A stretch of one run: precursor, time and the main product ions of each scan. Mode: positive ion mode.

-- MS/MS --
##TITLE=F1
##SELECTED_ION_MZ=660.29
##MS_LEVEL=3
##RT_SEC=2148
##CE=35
# peak_mz	INTENSITY
315.10	3.7
328.35	5.5
418.11	5.5
427.26	4.2
444.32	4.1
445.15	4.1
446.06	3.0
510.44	3.9
529.55	6.7
531.57	2.6
555.38	4.5
563.15	2.9
579.46	5.3
607.42	3.2
624.28	10.3
625.22	4.4
642.31	100.0
643.29	28.2

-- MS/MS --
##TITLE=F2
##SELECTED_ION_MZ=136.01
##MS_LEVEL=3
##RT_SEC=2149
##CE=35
# peak_mz	INTENSITY
90.95	6.8
118.97	100.0

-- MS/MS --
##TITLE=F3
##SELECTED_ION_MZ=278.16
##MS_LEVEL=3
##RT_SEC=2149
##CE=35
# peak_mz	INTENSITY
120.98	8.6
129.92	2.7
132.06	1.1
146.94	6.9
164.13	1.6
165.96	2.0
232.19	15.3
236.29	6.6
250.14	100.0
260.02	10.4

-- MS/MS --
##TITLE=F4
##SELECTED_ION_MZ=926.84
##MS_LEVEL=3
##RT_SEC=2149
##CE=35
# peak_mz	INTENSITY
373.37	3.3
559.25	5.2
585.13	16.8
643.44	11.8
740.64	8.4
756.51	11.3
781.29	15.7
787.26	1.9
814.22	2.4
820.78	4.1
829.90	100.0
830.61	2.0
854.06	4.1
856.26	6.6
862.57	26.8
878.19	33.4
878.85	12.4
914.36	20.1

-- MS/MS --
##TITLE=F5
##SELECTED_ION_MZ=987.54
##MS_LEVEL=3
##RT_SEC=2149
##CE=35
# peak_mz	INTENSITY
464.35	10.1
548.27	29.7
554.14	11.9
648.07	49.7
857.51	40.2
870.15	41.0
921.70	17.5
926.71	100.0
944.47	10.5

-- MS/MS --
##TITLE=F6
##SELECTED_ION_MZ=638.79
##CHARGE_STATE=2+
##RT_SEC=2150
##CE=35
# peak_mz	INTENSITY
418.31	7.7
503.35	12.0
513.30	10.8
531.23	22.2
599.49	9.0
617.33	98.9
621.52	13.8
642.28	8.2
660.29	100.0
746.35	40.9
774.24	11.4
859.47	12.9
885.38	12.2
902.40	23.2
998.47	11.8
1015.52	24.4
1113.55	12.5
1130.53	32.8

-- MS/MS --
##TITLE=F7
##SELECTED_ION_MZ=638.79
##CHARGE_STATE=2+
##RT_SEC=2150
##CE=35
# peak_mz	INTENSITY
262.18	9.2
503.20	10.8
513.21	13.7
531.24	21.1
617.26	100.0
618.30	24.6
621.20	13.7
622.01	15.1
660.30	83.8
661.35	16.2
746.35	34.7
747.39	9.4
885.26	9.0
902.47	19.4
998.55	11.7
1015.39	24.9
1130.49	29.4
1131.43	10.2

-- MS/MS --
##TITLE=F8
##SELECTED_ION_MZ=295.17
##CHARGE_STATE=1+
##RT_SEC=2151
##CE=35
# peak_mz	INTENSITY
91.00	1.4
118.99	3.3
121.03	1.9
131.99	1.4
135.94	99.4
166.14	1.1
232.26	1.8
249.14	25.2
250.13	6.5
277.04	12.4
278.17	100.0

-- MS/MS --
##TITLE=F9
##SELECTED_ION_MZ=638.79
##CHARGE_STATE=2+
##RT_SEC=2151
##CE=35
# peak_mz	INTENSITY
617.34	100.0
618.36	98.5
619.49	20.5
621.62	29.7
630.29	14.4
643.27	13.7
660.29	96.1
661.33	68.8
696.99	21.0
746.44	25.6
747.42	35.8
775.44	18.1
902.40	18.7
903.52	23.1
1015.68	15.0
1016.54	36.2
1114.51	13.9
1131.45	25.3

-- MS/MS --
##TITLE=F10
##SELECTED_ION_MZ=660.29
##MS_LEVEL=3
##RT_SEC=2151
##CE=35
# peak_mz	INTENSITY
416.22	3.9
424.14	3.8
442.35	2.8
444.21	4.1
445.35	4.6
495.34	3.8
509.31	5.1
509.99	2.6
513.06	3.4
531.30	2.4
541.33	4.8
545.32	2.8
607.34	10.4
624.32	20.3
625.26	7.2
632.14	3.1
642.32	100.0
643.31	43.9

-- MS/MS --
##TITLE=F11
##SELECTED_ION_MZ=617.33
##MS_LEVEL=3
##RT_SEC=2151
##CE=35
# peak_mz	INTENSITY
225.96	5.7
243.16	22.1
262.08	3.4
322.09	4.2
338.35	7.9
339.28	12.3
356.29	80.6
357.19	9.0
375.30	29.3
453.38	4.4
454.38	13.2
470.65	6.3
471.34	100.0
503.14	3.4
571.22	3.4
582.09	17.1
599.34	18.6
600.30	25.4

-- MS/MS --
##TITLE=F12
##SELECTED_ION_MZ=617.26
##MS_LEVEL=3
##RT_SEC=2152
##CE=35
# peak_mz	INTENSITY
209.05	4.2
225.18	3.4
226.02	11.7
243.10	38.7
321.40	8.8
339.30	9.3
356.26	59.2
357.23	13.0
375.16	36.7
454.27	9.5
466.79	4.8
471.29	100.0
565.27	5.5
581.68	9.3
582.47	10.8
583.59	7.5
599.29	17.8
600.34	28.6

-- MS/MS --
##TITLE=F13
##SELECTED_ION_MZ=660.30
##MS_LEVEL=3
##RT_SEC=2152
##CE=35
# peak_mz	INTENSITY
370.19	2.9
398.41	3.4
418.38	3.3
427.30	5.0
444.24	8.5
493.15	2.6
513.12	3.2
531.11	2.9
546.10	2.8
547.51	3.2
559.20	4.3
561.24	3.8
607.35	3.7
624.23	24.4
625.20	22.4
632.50	4.9
642.33	100.0
643.38	59.9

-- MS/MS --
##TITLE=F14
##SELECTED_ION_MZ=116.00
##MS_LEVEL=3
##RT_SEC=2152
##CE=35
# peak_mz	INTENSITY
69.96	100.0

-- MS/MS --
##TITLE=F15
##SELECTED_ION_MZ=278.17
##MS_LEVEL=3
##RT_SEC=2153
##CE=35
# peak_mz	INTENSITY
121.12	8.9
130.11	1.7
146.95	7.6
165.77	1.3
222.14	1.9
232.16	20.9
236.14	6.2
250.13	100.0
260.14	9.7

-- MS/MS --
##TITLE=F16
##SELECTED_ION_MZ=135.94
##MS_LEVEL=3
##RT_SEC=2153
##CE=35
# peak_mz	INTENSITY
82.26	1.6
91.00	5.5
108.16	1.6
108.92	4.3
119.01	100.0

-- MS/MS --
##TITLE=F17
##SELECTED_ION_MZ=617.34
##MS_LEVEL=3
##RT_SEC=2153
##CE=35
# peak_mz	INTENSITY
209.23	3.8
225.97	12.6
242.98	24.6
322.35	3.8
338.35	4.1
339.33	4.1
356.20	71.4
375.18	19.7
437.13	4.3
454.53	7.2
471.34	100.0
565.37	7.1
572.48	4.3
581.25	4.2
582.29	20.5
583.24	6.2
599.32	16.6
600.27	19.1

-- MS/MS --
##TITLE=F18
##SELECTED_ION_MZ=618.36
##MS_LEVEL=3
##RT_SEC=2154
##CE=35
# peak_mz	INTENSITY
209.31	11.3
243.00	27.4
244.25	9.9
356.49	31.5
357.28	50.9
375.00	6.7
376.19	10.7
454.17	7.1
471.19	35.1
472.26	100.0
511.76	7.9
554.73	6.2
582.29	8.8
583.24	7.1
584.42	15.0
599.29	11.0
600.35	27.2
601.40	13.1

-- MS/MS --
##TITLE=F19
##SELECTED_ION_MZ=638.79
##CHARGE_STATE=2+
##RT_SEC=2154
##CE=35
# peak_mz	INTENSITY
262.13	9.8
375.19	7.7
503.36	8.7
513.15	14.2
531.21	21.0
617.24	100.0
620.92	20.4
621.61	9.4
642.23	6.3
660.30	85.2
681.54	6.2
696.75	17.7
746.36	39.6
774.27	9.2
902.37	16.0
998.45	13.9
1015.53	27.6
1130.42	29.2

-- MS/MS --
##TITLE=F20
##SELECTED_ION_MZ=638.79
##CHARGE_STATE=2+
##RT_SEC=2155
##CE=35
# peak_mz	INTENSITY
262.13	9.7
513.18	14.7
531.18	21.6
617.29	100.0
618.31	33.4
621.26	14.3
622.04	10.7
660.29	90.9
661.34	18.9
697.26	7.2
746.35	36.5
774.28	11.0
902.31	23.5
998.51	14.4
1015.38	22.7
1016.42	7.1
1113.54	9.9
1130.65	20.1

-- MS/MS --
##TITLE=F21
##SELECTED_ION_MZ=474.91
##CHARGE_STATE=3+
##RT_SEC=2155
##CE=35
# peak_mz	INTENSITY
232.22	1.9
244.95	1.8
420.37	6.3
426.13	36.8
426.81	2.0
432.18	2.6
438.34	4.0
456.27	6.4
457.29	3.6
462.95	2.1
525.64	2.6
581.18	6.1
581.96	2.6
590.14	27.4
620.88	2.1
629.99	6.0
638.65	100.0
639.61	5.4

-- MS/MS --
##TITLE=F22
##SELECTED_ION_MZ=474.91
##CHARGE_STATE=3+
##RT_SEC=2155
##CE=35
# peak_mz	INTENSITY
245.03	2.7
420.23	2.1
426.18	48.8
456.22	4.7
457.20	2.8
460.44	2.4
463.44	2.7
525.70	2.6
581.15	7.1
582.02	3.9
590.11	36.1
590.97	5.7
618.40	1.9
620.76	1.9
629.67	6.0
630.48	3.3
638.66	100.0
639.55	24.0

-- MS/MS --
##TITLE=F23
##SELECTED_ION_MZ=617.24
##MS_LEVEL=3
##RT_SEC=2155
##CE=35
# peak_mz	INTENSITY
226.05	3.5
243.19	33.7
262.14	5.3
280.09	2.6
338.14	7.7
339.05	17.0
341.29	6.1
356.23	53.5
375.35	14.0
395.32	6.4
436.66	2.8
454.29	11.6
470.77	18.7
471.38	100.0
582.59	8.9
599.36	28.1
600.42	18.3
610.71	2.5

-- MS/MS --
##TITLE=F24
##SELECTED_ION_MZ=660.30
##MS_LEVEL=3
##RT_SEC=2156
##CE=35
# peak_mz	INTENSITY
398.09	2.7
444.30	8.3
445.36	3.5
464.23	2.7
482.01	2.7
484.31	3.4
513.06	4.0
545.54	4.1
546.37	3.9
568.50	2.3
585.20	2.9
597.48	2.2
598.28	3.6
606.87	2.5
624.45	27.0
625.42	14.8
642.37	100.0
643.29	30.8

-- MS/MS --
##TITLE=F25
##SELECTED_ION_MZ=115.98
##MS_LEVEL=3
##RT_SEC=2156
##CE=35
# peak_mz	INTENSITY
69.86	100.0

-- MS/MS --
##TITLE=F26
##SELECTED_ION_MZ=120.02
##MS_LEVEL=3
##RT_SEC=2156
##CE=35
# peak_mz	INTENSITY
52.06	100.0
93.18	59.0

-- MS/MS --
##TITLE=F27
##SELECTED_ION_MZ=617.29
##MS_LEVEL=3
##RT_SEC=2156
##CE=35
# peak_mz	INTENSITY
226.03	11.0
243.03	35.4
261.80	5.6
321.35	11.7
327.92	7.6
338.72	5.8
356.26	19.4
357.37	5.6
375.23	18.8
436.04	8.6
454.11	8.5
471.32	100.0
503.65	4.2
559.34	11.2
582.34	17.2
583.09	6.4
599.54	15.8
600.42	11.2

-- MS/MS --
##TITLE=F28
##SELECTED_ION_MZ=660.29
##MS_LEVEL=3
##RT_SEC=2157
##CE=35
# peak_mz	INTENSITY
303.37	4.3
315.15	6.8
381.23	4.2
382.36	4.3
416.34	4.6
444.24	5.6
445.17	7.5
509.80	4.5
511.08	7.6
513.46	7.3
528.37	10.4
531.20	9.5
607.26	5.4
624.15	14.8
625.44	13.6
632.30	16.3
642.40	100.0
643.42	43.6

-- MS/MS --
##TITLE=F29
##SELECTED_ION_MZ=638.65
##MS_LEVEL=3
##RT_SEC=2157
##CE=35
# peak_mz	INTENSITY
227.01	21.9
326.26	14.6
473.09	7.3
489.36	8.4
499.38	10.6
525.40	30.6
526.18	30.6
556.36	9.3
557.15	11.4
565.15	44.2
573.86	12.2
574.63	9.2
589.98	24.0
594.97	8.7
618.24	7.8
620.56	28.3
629.86	100.0
630.54	14.6

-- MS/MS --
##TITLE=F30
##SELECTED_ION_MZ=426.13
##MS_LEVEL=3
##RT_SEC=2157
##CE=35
# peak_mz	INTENSITY
182.11	8.1
227.08	9.0
283.29	11.2
309.84	27.5
360.24	8.6
362.25	57.1
366.72	23.2
371.69	12.5
377.25	21.0
382.99	99.1
383.63	10.8
393.05	51.0
404.99	24.0
411.10	66.4
413.96	75.5
414.71	47.9
416.07	11.5
420.17	100.0

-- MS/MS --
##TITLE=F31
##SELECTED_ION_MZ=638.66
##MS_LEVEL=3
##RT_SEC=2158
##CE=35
# peak_mz	INTENSITY
227.01	27.4
228.13	17.8
262.17	27.8
326.10	37.1
445.02	20.7
473.42	23.4
489.87	19.7
507.58	21.4
525.57	54.2
556.39	22.9
564.75	18.4
573.87	47.8
599.57	19.7
618.62	29.2
620.70	23.0
621.31	18.4
629.68	100.0
630.51	24.9

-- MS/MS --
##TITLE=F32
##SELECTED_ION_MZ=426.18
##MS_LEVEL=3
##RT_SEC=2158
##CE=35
# peak_mz	INTENSITY
130.02	17.8
147.89	14.7
237.03	17.9
240.03	17.9
244.17	13.0
246.22	19.3
323.90	20.8
329.60	26.5
332.84	28.9
342.94	47.5
368.24	42.3
371.85	36.3
383.05	52.1
384.09	18.7
404.73	51.3
411.22	48.6
414.37	100.0
420.40	25.7

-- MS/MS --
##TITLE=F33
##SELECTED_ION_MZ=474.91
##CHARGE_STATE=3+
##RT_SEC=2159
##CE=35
# peak_mz	INTENSITY
426.21	47.6
432.19	3.5
438.06	3.4
439.14	2.6
456.19	6.3
457.36	3.8
460.14	1.9
463.29	2.2
525.43	2.3
581.21	5.9
590.08	32.7
590.99	3.6
618.35	2.8
629.80	4.2
630.51	2.3
638.66	100.0
639.46	10.0
656.36	2.1

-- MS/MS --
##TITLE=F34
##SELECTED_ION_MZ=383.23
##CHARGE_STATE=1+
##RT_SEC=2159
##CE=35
# peak_mz	INTENSITY
154.96	1.3
229.20	1.8
240.00	7.1
268.10	100.0

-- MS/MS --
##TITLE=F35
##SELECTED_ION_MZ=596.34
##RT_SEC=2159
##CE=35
# peak_mz	INTENSITY
230.16	4.0
268.17	3.5
339.18	14.5
365.03	14.9
367.15	20.1
382.50	2.9
408.41	4.1
419.14	3.8
436.23	13.3
453.21	7.0
464.21	79.1
481.30	100.0
498.97	3.1
572.90	3.1
578.44	4.7
579.42	7.2
583.53	5.5
586.71	6.4

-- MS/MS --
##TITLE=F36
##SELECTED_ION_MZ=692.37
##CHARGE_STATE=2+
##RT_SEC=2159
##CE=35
# peak_mz	INTENSITY
437.24	9.2
634.96	9.7
647.00	7.6
648.48	11.5
661.55	11.9
665.34	18.4
673.61	7.0
719.54	16.6
778.87	9.6
812.59	7.7
817.84	14.5
822.40	11.7
840.74	9.6
864.75	9.6
1038.52	10.0
1166.58	7.1
1171.65	100.0
1172.80	17.8

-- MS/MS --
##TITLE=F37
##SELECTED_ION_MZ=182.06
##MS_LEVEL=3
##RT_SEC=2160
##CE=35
# peak_mz	INTENSITY
136.06	14.9
164.99	100.0

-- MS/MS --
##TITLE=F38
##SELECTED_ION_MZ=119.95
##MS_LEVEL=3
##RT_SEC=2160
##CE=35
# peak_mz	INTENSITY
90.76	100.0

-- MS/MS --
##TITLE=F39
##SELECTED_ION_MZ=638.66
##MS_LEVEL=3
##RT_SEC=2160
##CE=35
# peak_mz	INTENSITY
227.15	24.7
262.09	28.7
325.99	35.3
489.47	17.0
499.38	26.4
508.27	16.1
525.81	57.5
556.43	24.8
564.98	67.9
565.76	19.3
574.20	69.3
582.22	21.8
590.47	18.9
618.48	17.7
620.78	44.9
629.63	100.0
630.45	78.6
632.27	17.3

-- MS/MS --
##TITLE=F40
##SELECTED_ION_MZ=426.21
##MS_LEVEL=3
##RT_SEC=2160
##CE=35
# peak_mz	INTENSITY
186.16	10.6
198.93	9.6
203.19	35.4
219.14	6.8
227.13	35.8
265.14	5.9
297.87	7.6
325.96	36.8
361.33	8.0
362.30	100.0
383.32	61.8
385.46	12.8
386.19	13.2
393.02	26.9
402.51	50.7
408.46	12.4
414.73	21.9
420.43	94.8

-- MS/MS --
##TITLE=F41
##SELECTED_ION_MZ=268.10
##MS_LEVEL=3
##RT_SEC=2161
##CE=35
# peak_mz	INTENSITY
85.97	3.1
108.92	1.5
124.85	1.4
126.97	3.4
136.89	3.1
137.90	1.8
154.87	11.3
167.13	3.5
184.15	6.1
193.93	1.0
199.16	1.8
211.06	24.0
222.16	100.0
239.93	82.4
250.22	37.7

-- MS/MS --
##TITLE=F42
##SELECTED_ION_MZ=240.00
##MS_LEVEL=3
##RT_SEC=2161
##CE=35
# peak_mz	INTENSITY
126.93	19.4
154.99	100.0
195.28	17.9
223.02	4.8

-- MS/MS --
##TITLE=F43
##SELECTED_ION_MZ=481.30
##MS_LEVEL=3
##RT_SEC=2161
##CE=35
# peak_mz	INTENSITY
309.92	1.2
339.33	1.1
365.14	11.1
367.09	4.6
436.16	13.4
446.60	1.1
453.33	9.8
463.52	16.2
464.20	100.0
464.85	2.4

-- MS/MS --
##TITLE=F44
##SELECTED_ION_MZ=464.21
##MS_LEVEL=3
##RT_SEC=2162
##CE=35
# peak_mz	INTENSITY
336.98	10.4
365.05	100.0
391.75	1.4
419.03	25.1
436.22	78.7

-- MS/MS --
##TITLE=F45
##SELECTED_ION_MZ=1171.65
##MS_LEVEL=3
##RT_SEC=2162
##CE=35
# peak_mz	INTENSITY
452.45	2.8
662.75	6.0
716.30	2.6
729.76	3.4
904.46	9.1
944.48	3.2
1017.50	2.4
1039.76	3.8
1041.80	2.7
1043.48	4.1
1056.49	3.3
1057.79	7.8
1058.63	2.4
1126.94	11.5
1136.77	7.8
1143.66	12.1
1153.66	30.5
1154.70	100.0

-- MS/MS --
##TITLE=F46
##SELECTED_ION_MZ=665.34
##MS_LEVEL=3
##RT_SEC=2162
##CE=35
# peak_mz	INTENSITY
226.04	4.5
254.24	6.9
271.17	13.2
311.30	5.3
331.22	3.1
339.12	1.3
384.14	15.4
407.18	3.0
425.08	7.4
425.74	7.2
436.34	26.2
453.33	100.0
471.18	2.2
530.39	1.3
550.22	3.2
648.24	6.3

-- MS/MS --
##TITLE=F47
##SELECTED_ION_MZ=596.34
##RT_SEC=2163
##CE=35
# peak_mz	INTENSITY
212.00	2.9
230.09	5.2
268.03	4.9
322.41	2.4
329.35	3.9
339.19	15.2
365.10	19.9
367.13	28.4
419.19	4.7
436.27	16.1
453.30	7.2
464.12	93.8
481.28	100.0
561.44	4.3
568.81	2.2
578.38	3.6
579.47	15.5
586.84	6.2

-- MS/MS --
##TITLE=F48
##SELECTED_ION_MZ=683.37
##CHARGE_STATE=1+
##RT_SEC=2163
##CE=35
# peak_mz	INTENSITY
337.17	7.6
355.20	5.7
409.18	7.0
426.30	9.7
436.26	20.9
454.27	93.2
523.18	4.1
529.39	5.0
539.38	5.7
550.42	30.2
551.36	40.7
568.34	100.0
622.72	4.3
650.01	4.0
656.68	4.9
657.51	4.6
665.15	6.3
666.33	7.0

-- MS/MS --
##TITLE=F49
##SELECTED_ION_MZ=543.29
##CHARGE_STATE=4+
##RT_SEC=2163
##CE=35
# peak_mz	INTENSITY
242.86	2.1
342.12	3.9
511.32	23.5
531.55	5.1
554.16	2.6
587.04	22.9
610.65	100.0
643.70	44.1
644.75	2.5
669.55	2.4
681.22	3.8
830.30	3.4
1921.45	3.1
1965.29	2.3
1966.60	3.4
1967.50	4.3
1969.85	4.6
1977.72	2.6

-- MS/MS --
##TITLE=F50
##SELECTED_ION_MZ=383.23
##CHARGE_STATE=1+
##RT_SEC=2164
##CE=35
# peak_mz	INTENSITY
154.84	1.7
229.04	2.1
240.03	4.1
268.09	100.0

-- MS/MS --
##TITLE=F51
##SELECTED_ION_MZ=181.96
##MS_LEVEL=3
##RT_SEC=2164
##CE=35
# peak_mz	INTENSITY
135.89	23.9
164.95	100.0

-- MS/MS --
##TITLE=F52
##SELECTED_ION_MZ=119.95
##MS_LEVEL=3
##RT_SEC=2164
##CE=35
# peak_mz	INTENSITY
92.96	100.0

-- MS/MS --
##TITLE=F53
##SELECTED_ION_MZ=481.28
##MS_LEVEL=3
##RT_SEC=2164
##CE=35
# peak_mz	INTENSITY
211.03	1.1
268.09	1.2
337.23	1.2
339.14	2.2
365.09	13.1
367.26	2.2
382.20	2.3
396.17	1.1
419.26	1.9
436.24	17.1
446.22	2.3
453.27	6.6
463.65	20.5
464.34	100.0

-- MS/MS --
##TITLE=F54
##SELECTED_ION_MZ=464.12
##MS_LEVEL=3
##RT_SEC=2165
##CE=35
# peak_mz	INTENSITY
224.45	1.1
337.13	8.9
346.87	1.8
350.95	1.1
365.07	100.0
391.26	1.4
419.12	27.5
436.29	73.1
446.30	6.9

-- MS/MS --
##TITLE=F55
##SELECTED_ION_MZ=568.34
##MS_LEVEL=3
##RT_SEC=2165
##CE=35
# peak_mz	INTENSITY
309.32	1.8
327.15	2.2
337.20	4.5
367.31	2.4
384.99	4.0
408.33	2.7
424.44	3.0
426.28	2.1
436.28	9.3
451.76	2.0
454.34	10.0
455.51	3.3
506.49	1.9
523.26	6.1
533.32	12.7
540.16	4.4
550.33	86.5
551.42	100.0

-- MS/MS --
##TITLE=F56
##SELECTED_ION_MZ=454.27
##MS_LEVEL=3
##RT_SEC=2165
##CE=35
# peak_mz	INTENSITY
210.95	1.1
224.10	8.6
229.25	1.8
243.97	3.2
268.31	3.2
310.06	1.4
337.10	57.7
355.26	22.2
357.47	3.7
381.40	6.9
383.41	2.3
390.91	4.9
408.23	10.5
409.21	28.3
418.60	2.7
424.35	3.5
426.31	46.1
436.34	100.0

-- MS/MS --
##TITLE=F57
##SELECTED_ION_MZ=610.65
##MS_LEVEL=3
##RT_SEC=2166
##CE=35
# peak_mz	INTENSITY
505.32	2.7
547.85	8.3
553.97	100.0
554.92	5.2
561.67	9.7
568.08	1.1

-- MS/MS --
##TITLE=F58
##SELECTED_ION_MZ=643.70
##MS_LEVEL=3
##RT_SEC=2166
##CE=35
# peak_mz	INTENSITY
225.32	2.8
271.07	3.1
307.52	1.0
344.36	1.9
498.75	5.3
545.65	1.6
548.54	3.0
553.82	100.0
554.59	20.6
581.33	1.9
586.99	87.1
594.78	8.7
595.43	6.6
601.58	5.8
610.59	12.9
635.05	2.5

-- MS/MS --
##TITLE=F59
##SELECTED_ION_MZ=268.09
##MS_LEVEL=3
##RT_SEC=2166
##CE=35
# peak_mz	INTENSITY
86.09	4.4
108.96	2.7
127.05	9.3
136.86	4.0
137.97	2.9
152.95	1.3
154.17	1.5
155.00	6.6
167.23	2.8
183.24	1.7
184.21	7.5
192.80	1.4
211.14	18.9
222.13	100.0
239.45	9.6
240.10	60.0
250.21	21.8

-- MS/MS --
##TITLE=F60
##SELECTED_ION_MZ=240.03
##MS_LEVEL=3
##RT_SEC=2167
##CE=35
# peak_mz	INTENSITY
127.05	34.0
143.26	17.9
155.05	100.0

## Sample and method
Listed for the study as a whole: food metagenome, blank sample
Acquired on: LTQ-FT (Thermo Fisher Scientific)
Run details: organism: food metagenome; food: Pork hum
Project: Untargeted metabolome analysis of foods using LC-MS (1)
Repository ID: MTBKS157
